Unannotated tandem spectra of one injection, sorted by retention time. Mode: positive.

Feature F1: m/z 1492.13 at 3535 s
605.7040(64)
720.7617(4)
721.7485(6)
744.7086(14)
745.7877(25)
746.7831(100)
747.8726(29)
748.8292(9)
759.7966(4)
760.8607(8)
761.8199(4)
772.8574(4)
928.9569(4)
929.8224(4)

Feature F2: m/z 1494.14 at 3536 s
605.6650(18)
606.7207(37)
607.6443(19)
720.7405(9)
734.6385(27)
745.8517(11)
746.7010(69)
747.7747(100)
748.6888(66)
760.7208(26)
761.7734(17)
774.7296(9)
918.8325(10)
1435.3679(10)

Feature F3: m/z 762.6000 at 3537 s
184.0703(100)
185.0504(24)
186.0920(14)
744.8392(6)

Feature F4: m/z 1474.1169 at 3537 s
605.8505(87)
606.8317(100)
704.8751(28)
728.7557(28)
729.8242(66)
730.5132(25)
744.9720(38)
746.8320(46)
747.7878(97)
771.7906(14)
928.0048(50)
998.1267(17)
1212.7579(16)
1334.2284(14)

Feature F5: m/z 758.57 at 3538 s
184.0434(100)
615.7783(2)
616.7516(3)
617.7239(7)
633.6921(18)
634.6876(10)
698.6597(3)

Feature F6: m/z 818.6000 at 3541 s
183.9865(60)
550.4210(10)
633.6663(19)
635.7422(3)
677.7067(14)
757.7118(2)
758.6464(23)
759.6461(100)
775.6578(15)

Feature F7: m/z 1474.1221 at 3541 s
392.4064(13)
599.6964(5)
605.6447(100)
703.7859(11)
710.8772(6)
728.7019(55)
744.7963(6)
746.7607(34)
770.8652(8)
874.5813(5)
875.7899(6)
997.0825(14)
1045.8127(5)
1456.2035(12)

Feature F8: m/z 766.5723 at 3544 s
184.0022(28)
280.2928(3)
361.3311(3)
378.3047(100)
389.3502(43)
406.3558(15)
526.4221(3)
585.8016(2)
611.6181(8)
625.6129(10)
707.6097(66)
748.6960(15)

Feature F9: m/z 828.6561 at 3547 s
184.0486(16)
185.0461(4)
218.1701(2)
488.3932(2)
490.4973(7)
546.5250(5)
605.7111(57)
704.8009(2)
725.6873(4)
768.7258(100)
769.6995(11)
770.8141(10)
785.8247(3)
810.8680(3)

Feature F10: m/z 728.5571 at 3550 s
337.3685(23)
364.3529(2)
390.4266(8)
392.3824(100)
710.7089(11)

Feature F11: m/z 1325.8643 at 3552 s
495.2690(32)
553.7359(21)
601.3695(30)
607.7690(24)
618.9371(61)
739.4753(31)
839.9432(23)
891.8369(31)
1104.8560(27)
1144.7255(38)
1164.0323(28)
1228.1504(22)
1272.3597(20)
1308.0415(100)

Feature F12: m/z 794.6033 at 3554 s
184.0443(100)
508.5633(3)
526.4430(13)
653.7293(8)
734.6735(11)
735.7029(6)

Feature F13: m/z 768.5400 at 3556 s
120.9660(17)
146.9818(4)
164.0083(56)
184.0731(93)
185.0768(5)
203.1793(3)
341.3049(18)
441.2381(4)
563.5390(4)
605.5505(40)
627.5327(100)
645.5422(2)
709.5137(16)
725.5086(33)

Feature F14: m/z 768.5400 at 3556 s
184.0685(9)
627.6835(100)
645.6963(2)
708.7436(9)
709.7169(19)
725.6518(48)

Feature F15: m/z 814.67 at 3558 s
124.9998(4)
184.0732(100)
185.0768(21)
186.0776(10)

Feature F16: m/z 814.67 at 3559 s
184.0127(100)
184.9830(26)
185.9971(8)
754.6633(4)
755.6321(2)
795.7841(16)
796.8635(5)

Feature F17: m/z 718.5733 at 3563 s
183.9820(100)
340.3147(3)
378.3313(7)
379.3091(11)
380.3140(6)
478.4150(7)
480.4139(2)
577.6146(16)
700.6912(2)

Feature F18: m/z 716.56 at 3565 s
339.3866(25)
364.3604(4)
378.3661(100)
392.3991(3)
698.7150(12)

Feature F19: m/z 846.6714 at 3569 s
184.0070(72)
478.5285(6)
506.4584(3)
507.5698(3)
526.4966(10)
560.5350(5)
660.8070(4)
661.7830(25)
705.7028(100)
786.6494(16)
787.6781(16)
788.7498(41)

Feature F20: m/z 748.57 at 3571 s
184.0507(100)
185.0631(22)
186.0734(7)
364.4271(2)
605.7020(7)
606.7632(10)
607.7299(69)
624.7433(36)

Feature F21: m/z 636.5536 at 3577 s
337.3594(35)
339.3831(35)
601.7007(100)
619.6640(98)

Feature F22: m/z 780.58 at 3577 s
146.9817(25)
184.0731(100)
198.0891(9)
387.2899(15)
388.2929(28)
389.2958(18)
391.3199(4)
392.2964(3)
393.2954(5)
394.2990(3)
575.4896(2)
597.4802(13)
721.5168(27)
780.5867(14)

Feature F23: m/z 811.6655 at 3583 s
184.0180(100)
184.9753(8)
628.6252(8)
629.6837(3)
751.7139(5)
752.6697(50)
753.6353(16)
793.7981(11)
794.8149(12)

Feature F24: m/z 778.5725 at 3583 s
387.3878(33)
392.3826(100)
637.7078(4)
760.7242(12)

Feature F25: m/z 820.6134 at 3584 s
184.0483(100)
184.8354(3)
504.4900(6)
506.4767(3)
508.5062(3)
552.5079(14)
677.5570(2)
678.5525(8)
679.8061(11)
760.7263(13)
761.7134(11)
776.7384(3)
777.8002(3)

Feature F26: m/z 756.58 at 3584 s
146.9816(8)
184.0731(100)
363.2892(11)
364.2926(22)
365.2955(13)
393.2950(3)
394.2983(2)
551.5007(3)
573.4842(6)
697.4786(5)
756.5793(5)

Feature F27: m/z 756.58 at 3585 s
184.0089(10)
363.3318(19)
364.3290(36)
365.3266(27)
366.2959(4)
392.3961(65)
393.3470(100)
394.3280(53)
615.7036(18)
696.6976(4)
697.6051(13)
737.7275(8)
738.6962(30)

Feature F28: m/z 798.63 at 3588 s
183.9758(100)
184.9623(17)
185.9778(4)
655.8490(2)
656.6954(7)
657.6993(23)
738.6525(3)
755.6078(4)

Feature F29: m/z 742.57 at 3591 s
184.0178(100)
337.3636(3)
339.2412(2)
378.3112(5)
390.3126(10)
404.3412(12)
406.3098(10)
480.3977(3)
502.4287(8)
587.6069(3)
601.6226(12)
682.6564(4)
683.6294(22)
724.6870(6)

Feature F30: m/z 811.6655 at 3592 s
184.0329(100)
627.6502(17)
628.6628(10)
751.6339(100)
752.6310(57)
793.7983(21)

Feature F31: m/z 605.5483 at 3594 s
93.0695(7)
95.0852(44)
97.1009(25)
109.1009(34)
111.1166(16)
121.1010(22)
123.1167(17)
135.1167(21)
137.1323(8)
149.1323(11)
247.2417(11)
265.2524(20)
267.2680(8)
605.5499(100)

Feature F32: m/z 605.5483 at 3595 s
135.0735(7)
137.1010(4)
149.0682(8)
151.1021(9)
165.1370(5)
247.2594(22)
249.2771(7)
265.3033(100)
267.2914(32)
321.3394(22)
341.3829(14)
531.6053(19)
586.7373(9)
587.8051(9)

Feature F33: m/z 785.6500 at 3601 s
184.0587(100)
601.7288(2)
725.7126(14)
726.7100(9)
767.8275(16)

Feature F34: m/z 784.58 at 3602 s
183.9938(46)
600.6485(2)
601.6367(18)
643.6927(5)
724.6830(18)
725.6201(100)

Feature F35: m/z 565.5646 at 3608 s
281.2957(27)
282.2794(100)
283.2823(7)
299.3061(46)
300.3093(3)
309.3269(28)
310.3103(99)
311.3139(8)
327.3372(45)
328.3407(4)
565.5674(4)

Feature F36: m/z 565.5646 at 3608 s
282.2870(60)
299.3251(84)
310.3257(56)
327.4009(100)
547.6487(52)

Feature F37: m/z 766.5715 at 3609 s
184.0410(36)
185.0396(3)
186.1106(3)
361.3353(23)
378.3605(3)
406.3792(100)
526.4672(4)
625.6794(9)
707.6456(34)
748.7126(12)

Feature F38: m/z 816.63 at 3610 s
124.9996(4)
146.9816(16)
184.0731(100)
185.0768(20)
186.0775(7)
307.2991(5)
633.5191(7)
757.5131(10)

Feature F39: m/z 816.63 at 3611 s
184.0627(61)
185.0507(14)
186.0609(5)
633.5796(3)
675.7247(3)
693.6550(3)
757.7108(100)
773.7595(4)
798.8432(2)

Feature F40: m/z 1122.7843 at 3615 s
600.7703(6)
618.6854(77)
636.7313(4)
780.8508(11)
798.6890(4)
942.9772(15)
960.8248(21)
1104.8832(100)
1105.6722(3)

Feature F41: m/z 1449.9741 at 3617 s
597.5666(28)
601.6567(20)
844.0070(14)
861.9360(19)
877.9556(16)
879.8193(21)
1013.7661(23)
1015.8113(27)
1167.8218(24)
1169.9448(26)
1187.9581(17)
1216.1327(29)
1352.2158(32)
1432.1201(100)

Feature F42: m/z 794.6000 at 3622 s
184.0253(100)
508.4901(2)
526.4360(13)
652.6746(3)
653.6407(25)
734.6661(9)
735.6616(12)

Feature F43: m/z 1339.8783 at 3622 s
632.8629(56)
650.8708(12)
768.6226(20)
810.6768(18)
813.0214(12)
956.9197(34)
971.7186(35)
974.8361(34)
1118.3218(12)
1119.0389(100)
1136.9933(77)
1178.1188(23)
1278.1471(11)
1322.0375(81)

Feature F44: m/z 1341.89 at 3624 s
632.7155(22)
634.8362(26)
770.1270(15)
884.0298(16)
958.2359(35)
959.2339(32)
963.8889(18)
972.7748(16)
1018.1298(25)
1120.9468(23)
1138.9180(35)
1162.2001(15)
1179.9363(21)
1324.1036(100)

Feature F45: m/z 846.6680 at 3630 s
184.0393(41)
399.3580(3)
578.5070(6)
661.7412(50)
705.6965(3)
723.7593(14)
786.9051(2)
787.9326(6)
788.8048(100)
803.7338(3)
828.9062(4)

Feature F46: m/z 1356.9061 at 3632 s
364.3606(48)
628.2684(41)
692.0582(40)
729.5359(46)
757.6377(37)
811.8734(37)
947.1771(59)
1005.1840(88)
1028.5933(70)
1051.8889(100)
1134.0040(55)
1154.8757(75)
1286.1145(39)
1338.8518(41)

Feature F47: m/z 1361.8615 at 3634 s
388.1213(1)
730.2350(1)
996.7307(13)
997.7344(2)
1158.7836(5)
1159.7852(1)
1361.8623(100)

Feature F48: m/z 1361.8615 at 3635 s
730.3909(4)
996.9058(100)
997.9009(25)
1158.9741(66)
1159.9412(20)

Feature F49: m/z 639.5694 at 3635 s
91.0539(11)
93.0696(23)
95.0853(36)
97.0646(19)
97.1010(17)
107.0854(21)
109.1010(21)
119.0855(11)
121.1011(30)
135.1168(21)
307.2994(100)
313.2531(11)
621.5626(11)
639.5710(42)

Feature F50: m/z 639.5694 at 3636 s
213.1498(2)
215.2125(4)
289.2925(4)
295.2862(4)
305.3651(11)
307.3452(100)
309.3406(3)
313.2994(9)
315.3419(3)
331.3093(3)
333.3390(3)
565.6993(3)
621.7102(41)

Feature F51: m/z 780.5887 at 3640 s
389.4342(41)
392.3856(100)
639.7003(5)
762.7827(12)

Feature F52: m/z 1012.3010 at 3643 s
281.0803(32)
355.1600(44)
356.1500(35)
385.2112(100)
386.1925(42)
387.1633(84)
429.1582(80)
430.1841(42)
503.0989(35)
504.2112(48)
627.5527(30)
964.4626(48)
969.8680(41)
970.8314(26)

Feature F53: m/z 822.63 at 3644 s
184.0422(100)
184.9639(14)
186.0847(4)
552.5128(2)
553.5520(5)
554.5643(5)
639.7226(5)
681.7016(37)
762.7338(22)
763.7635(45)

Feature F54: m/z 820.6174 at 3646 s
184.0029(100)
504.4126(2)
508.4631(3)
552.4324(17)
679.7321(5)
760.6660(12)
761.6542(10)
777.6160(4)

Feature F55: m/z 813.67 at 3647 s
184.0148(100)
184.9869(11)
186.0889(2)
628.7479(5)
629.6611(4)
630.7628(3)
752.6015(5)
753.6992(31)
754.6830(16)
794.9410(3)
795.7853(9)

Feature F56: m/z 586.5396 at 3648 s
313.3294(100)
551.6803(79)
567.7252(3)
569.0401(11)
569.6617(23)

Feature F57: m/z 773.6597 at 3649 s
184.0399(100)
185.0261(12)
496.4302(8)
633.7581(4)
650.7620(4)
731.6658(8)
755.9120(3)
756.8046(11)

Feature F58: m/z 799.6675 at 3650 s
183.9930(100)
184.9178(4)
657.7059(12)
658.6868(65)
781.7740(17)

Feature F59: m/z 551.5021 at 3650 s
95.0853(51)
97.1009(15)
109.1010(36)
111.1166(5)
123.1167(21)
125.1324(3)
137.1324(10)
151.1481(5)
165.1636(3)
179.1795(1)
221.2263(6)
239.2368(29)
495.2675(2)
551.5031(100)

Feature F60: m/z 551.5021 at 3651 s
123.0471(8)
125.1630(3)
137.1010(8)
139.0549(2)
151.0771(6)
165.1555(5)
221.2002(11)
239.2306(100)
295.2896(3)
297.3479(2)
495.3797(7)

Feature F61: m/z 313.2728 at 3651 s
95.0853(13)
97.1009(5)
103.0752(2)
109.1010(9)
111.1167(1)
117.0908(1)
123.1168(5)
137.1325(2)
151.1482(1)
187.1693(1)
221.2265(1)
239.2368(5)
257.2475(16)
313.2735(100)

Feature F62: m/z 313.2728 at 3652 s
69.0381(6)
81.0235(22)
83.0673(20)
85.0940(8)
95.0439(30)
97.0898(12)
109.1182(26)
111.0661(5)
123.0770(19)
125.0421(8)
137.0596(12)
165.1705(7)
239.2383(69)
257.2845(100)

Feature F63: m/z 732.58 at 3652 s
95.0854(3)
124.9999(4)
184.0733(100)
185.0770(3)
294.3157(4)
295.3191(5)
296.3224(2)
339.2898(24)
340.2931(39)
341.2957(23)
368.3246(2)
392.2927(3)
393.2964(6)
394.2989(4)

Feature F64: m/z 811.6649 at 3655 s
184.0652(56)
627.7219(16)
628.6917(10)
751.7086(100)
752.6718(53)
793.7957(12)

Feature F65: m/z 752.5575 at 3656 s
361.3747(27)
364.3598(4)
392.3822(100)
414.3767(7)
459.3533(2)
589.6781(2)
611.7019(6)
627.7150(5)
628.7057(5)
629.7104(3)
709.6741(73)
734.7106(14)

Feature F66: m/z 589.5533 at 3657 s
93.0696(32)
95.0852(62)
97.0645(30)
97.1009(27)
107.0853(30)
109.1009(40)
111.1165(13)
121.1011(50)
123.1168(15)
135.1167(41)
149.1324(16)
262.2529(25)
263.2562(14)
307.2993(100)

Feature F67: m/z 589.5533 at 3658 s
135.0372(4)
149.1114(2)
247.2469(4)
265.2638(5)
279.3081(3)
289.2981(13)
305.2795(2)
307.3027(100)
553.6552(5)
571.6488(63)

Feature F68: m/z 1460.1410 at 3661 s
392.4055(82)
589.4518(15)
718.7782(15)
730.7846(100)
857.7574(15)
884.9515(13)
966.7269(20)
981.1860(35)
1319.1877(34)
1396.4620(14)
1400.3094(13)
1401.1884(19)
1428.1534(13)
1442.0784(30)

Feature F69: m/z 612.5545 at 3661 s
264.2661(3)
313.2927(71)
339.3001(66)
577.6079(81)
594.7492(6)
595.6147(100)

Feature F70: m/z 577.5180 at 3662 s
93.0695(14)
95.0852(100)
97.1009(39)
107.0853(13)
109.1010(66)
111.1166(13)
121.1011(32)
123.1167(27)
135.1168(29)
137.1324(11)
149.1324(15)
247.2419(7)
265.2526(11)
577.5184(16)

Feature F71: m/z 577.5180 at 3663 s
135.0172(9)
137.0246(7)
149.0375(7)
151.0635(6)
165.0848(7)
221.1763(6)
239.1869(47)
247.2122(22)
265.2222(100)
313.2648(23)
321.2741(23)
503.5457(11)
558.6520(8)
559.6016(6)

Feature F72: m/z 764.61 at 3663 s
184.0731(100)
185.0767(23)
186.0776(11)
294.3151(5)
295.3186(4)
705.4833(4)

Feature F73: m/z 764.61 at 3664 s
184.0327(100)
184.9946(24)
186.0498(9)
294.3260(3)
623.6779(5)
639.9114(3)
705.6544(11)

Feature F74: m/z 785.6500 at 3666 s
184.0301(100)
184.9052(3)
601.5861(3)
602.7614(2)
605.7645(3)
642.7426(2)
643.7490(3)
644.6987(9)
725.6088(17)
726.6710(12)
767.7048(27)

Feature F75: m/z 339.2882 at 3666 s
81.0618(14)
83.0617(7)
95.0356(21)
97.0569(11)
109.1303(15)
121.0385(18)
123.0436(8)
135.0362(20)
149.0453(14)
151.0693(9)
163.0891(12)
247.2302(49)
265.2624(100)
321.3035(8)

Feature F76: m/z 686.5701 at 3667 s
293.2606(8)
294.3595(3)
311.2890(15)
341.3871(100)
343.0395(2)
355.1381(3)
357.1526(4)
385.3467(10)
429.1871(9)
430.1952(8)
431.1693(21)
651.6917(8)
669.6793(48)

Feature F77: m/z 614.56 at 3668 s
264.3219(11)
265.2662(5)
277.2393(5)
313.3448(24)
314.3306(46)
315.3184(31)
339.3503(16)
340.3685(38)
341.3508(30)
577.6470(3)
578.7183(4)
579.6843(91)
596.8472(24)
597.6860(100)

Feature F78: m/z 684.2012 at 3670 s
149.0448(33)
221.0843(48)
223.0637(8)
225.0427(34)
239.0950(18)
281.0511(18)
285.0096(23)
299.0616(17)
341.0176(100)
355.0699(74)
359.0286(96)
400.9842(16)
429.0884(44)
475.0029(8)

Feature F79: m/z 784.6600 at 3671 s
184.0265(76)
601.6408(12)
604.6827(21)
622.7324(5)
629.6576(3)
641.7343(8)
642.7390(20)
643.7216(100)
724.6909(13)
725.6582(67)
766.7653(90)

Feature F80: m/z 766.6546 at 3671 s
184.0732(52)
252.2686(12)
264.2685(100)
282.2791(11)
340.3576(2)
588.6078(4)
604.6033(2)

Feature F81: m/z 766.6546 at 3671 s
184.0479(13)
264.2965(74)
574.7490(5)
586.1494(6)
586.7654(100)
588.7589(17)
604.7365(30)
625.6713(3)
707.6685(12)

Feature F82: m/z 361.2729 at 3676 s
119.0620(11)
129.0111(8)
131.0547(10)
133.0574(8)
157.0549(10)
171.1135(14)
185.1325(9)
187.1930(8)
189.2318(8)
199.1328(8)
201.1319(8)
203.1753(55)
269.2371(100)
287.2959(24)

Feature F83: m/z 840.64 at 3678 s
183.9918(100)
184.9537(6)
655.6908(33)
780.5786(3)
781.7128(12)
782.7582(3)
822.7567(2)

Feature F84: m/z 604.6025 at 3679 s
247.3027(6)
264.2756(87)
265.2619(18)
266.2513(9)
267.2676(3)
282.2665(8)
321.3481(4)
322.3499(3)
339.3116(3)
340.3898(9)
530.6359(6)
574.6726(15)
586.6586(100)
587.5936(5)

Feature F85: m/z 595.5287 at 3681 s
239.1908(11)
247.3036(3)
257.2299(14)
265.2604(9)
283.2205(8)
311.2918(4)
313.2919(54)
339.3395(53)
341.3730(4)
577.6348(100)
578.5684(2)

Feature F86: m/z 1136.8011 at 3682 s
614.7495(3)
632.8020(60)
650.7713(8)
794.8665(9)
812.6824(3)
956.9075(20)
974.9541(15)
1119.0021(100)

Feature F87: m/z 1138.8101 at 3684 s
264.2508(3)
616.7919(2)
632.8060(11)
633.7983(21)
634.7513(31)
651.8611(5)
652.7188(7)
796.8893(7)
814.9122(2)
957.9388(3)
958.9009(13)
975.6840(3)
976.8981(12)
1120.9277(100)

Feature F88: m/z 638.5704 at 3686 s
339.2993(100)
341.3563(2)
582.4139(3)
603.6301(55)
620.7726(16)
621.6414(57)

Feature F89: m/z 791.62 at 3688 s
124.9997(3)
184.0732(100)
185.0768(28)
186.0775(16)

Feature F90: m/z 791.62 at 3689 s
184.0042(100)
185.0174(28)
186.0064(14)
649.7368(3)
650.7288(4)
731.6578(3)
747.6592(4)
748.6599(5)

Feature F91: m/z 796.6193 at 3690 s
184.0097(100)
184.9937(2)
528.4360(10)
616.6800(3)
655.6818(13)
736.6551(13)
737.6732(9)

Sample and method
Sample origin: Papio anubis
MS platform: LTQ Orbitrap Velos (Thermo Scientific)
Preparation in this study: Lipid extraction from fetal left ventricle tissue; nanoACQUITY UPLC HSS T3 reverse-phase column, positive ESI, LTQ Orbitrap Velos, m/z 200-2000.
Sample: material: fetal cardiac tissue
Study: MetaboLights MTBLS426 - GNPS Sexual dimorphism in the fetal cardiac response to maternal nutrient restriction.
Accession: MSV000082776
